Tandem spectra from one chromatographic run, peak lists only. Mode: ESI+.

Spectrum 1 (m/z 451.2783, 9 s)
{[59.0631, 228],[195.0362, 152],[214.9527, 102],[232.9649, 120],[250.9764, 40],[269.0060, 70],[322.8738, 91],[324.8891, 108],[366.9012, 48],[390.9716, 562],[408.9078, 51],[408.9848, 999],[426.9929, 91],[451.2765, 446]}

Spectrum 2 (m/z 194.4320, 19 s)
{[88.9374, 146],[114.9524, 42],[116.9684, 999]}

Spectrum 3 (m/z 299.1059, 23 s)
{[96.9216, 42],[112.8985, 50],[130.9385, 54],[135.0024, 999],[166.9506, 185],[187.0015, 210],[201.0717, 62],[204.1235, 503],[204.1448, 69],[216.9262, 45],[217.0155, 242],[217.1043, 634],[222.9927, 50],[234.9178, 414],[235.0792, 120],[235.0954, 70],[235.1719, 41],[238.9983, 232],[239.0080, 57]}

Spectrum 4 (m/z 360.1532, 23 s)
{[96.9210, 68],[112.8959, 999],[114.8941, 233],[166.9512, 116],[180.0054, 59],[187.0033, 165],[188.8205, 77],[195.9740, 150],[195.9978, 106],[201.1319, 59],[204.1213, 213],[212.8446, 83],[217.0170, 123],[217.1037, 183],[224.9802, 81],[234.9182, 185],[235.1084, 75],[235.1711, 80],[239.0013, 179],[244.7846, 222],[254.1287, 57],[260.7652, 90],[261.9382, 70],[262.7295, 61],[262.7583, 818],[276.9016, 156],[277.9090, 156],[284.8069, 114],[286.8014, 259],[299.0074, 252],[299.0898, 176],[299.1110, 67],[299.1266, 160],[299.1478, 145],[299.2731, 100],[360.1539, 147]}

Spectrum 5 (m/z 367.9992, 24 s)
{[112.8965, 63],[164.9598, 38],[179.9865, 35],[186.8266, 61],[186.9971, 40],[195.9778, 40],[195.9971, 35],[202.9696, 115],[203.9725, 101],[212.8438, 61],[217.1016, 33],[234.9148, 52],[261.9276, 35],[262.7588, 362],[264.9874, 93],[267.9856, 78],[268.8303, 54],[269.8358, 72],[270.0019, 33],[270.1117, 178],[270.8297, 55],[276.9056, 47],[277.9068, 44],[278.0090, 107],[284.8030, 34],[284.9727, 49],[285.9766, 158],[286.8032, 57],[299.1415, 103],[321.9973, 87],[324.0021, 167],[360.0107, 57],[360.1420, 38],[360.1618, 103],[360.7403, 55],[368.0035, 999]}

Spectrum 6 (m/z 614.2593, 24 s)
{[112.8952, 85],[136.9395, 105],[156.0406, 142],[202.9727, 83],[203.9705, 81],[218.9421, 72],[234.9179, 197],[236.9161, 86],[246.7875, 79],[249.9760, 71],[260.7578, 79],[262.7581, 206],[268.8332, 180],[269.8323, 78],[270.1138, 98],[270.8288, 104],[284.8027, 92],[284.9715, 101],[285.9752, 241],[286.8029, 74],[292.8760, 99],[294.8698, 96],[316.9207, 99],[318.9182, 81],[319.9229, 90],[321.9980, 90],[324.0036, 120],[360.7360, 120],[368.0010, 999],[368.0964, 100],[368.2082, 502],[415.9041, 90],[417.9026, 83],[418.6899, 107],[515.8788, 191],[516.6771, 270]}

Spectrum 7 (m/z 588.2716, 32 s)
{[425.1369, 999],[529.1965, 169],[588.2701, 438]}

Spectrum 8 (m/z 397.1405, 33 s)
{[149.0227, 38],[150.0261, 44],[175.1486, 32],[214.2356, 73],[228.1962, 79],[239.0047, 34],[254.9730, 60],[270.1118, 496],[270.2039, 42],[270.2400, 46],[270.2990, 787],[314.9833, 50],[315.0789, 45],[326.2560, 61],[336.9767, 76],[337.0567, 38],[344.2679, 359],[362.2775, 111],[397.1424, 999]}

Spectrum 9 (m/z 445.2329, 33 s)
{[59.0634, 514],[270.2983, 21],[344.2669, 41],[396.9862, 24],[397.1427, 133],[397.2128, 35],[397.3082, 24],[406.9611, 22],[445.2338, 999]}

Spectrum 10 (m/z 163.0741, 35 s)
{[51.0259, 196],[53.0424, 494],[55.0229, 42],[105.0335, 999],[163.0759, 495]}

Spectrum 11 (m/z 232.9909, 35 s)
{[133.1000, 42],[146.8810, 88],[150.9748, 22],[151.1143, 34],[175.1474, 320],[182.1641, 25],[187.1269, 244],[193.1577, 192],[209.1247, 270],[209.1936, 158],[209.2042, 145],[211.1663, 79],[211.1773, 33],[217.1649, 40],[228.1963, 497],[228.2280, 41],[232.9934, 999]}

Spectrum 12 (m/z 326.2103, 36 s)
{[213.2327, 121],[269.2956, 999],[326.2106, 115]}

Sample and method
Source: Mus musculus
Method: QTOF positive mode
Treatment: control diet (maternal)
Material: plasma
Time: 10.5 months of age
Dataset: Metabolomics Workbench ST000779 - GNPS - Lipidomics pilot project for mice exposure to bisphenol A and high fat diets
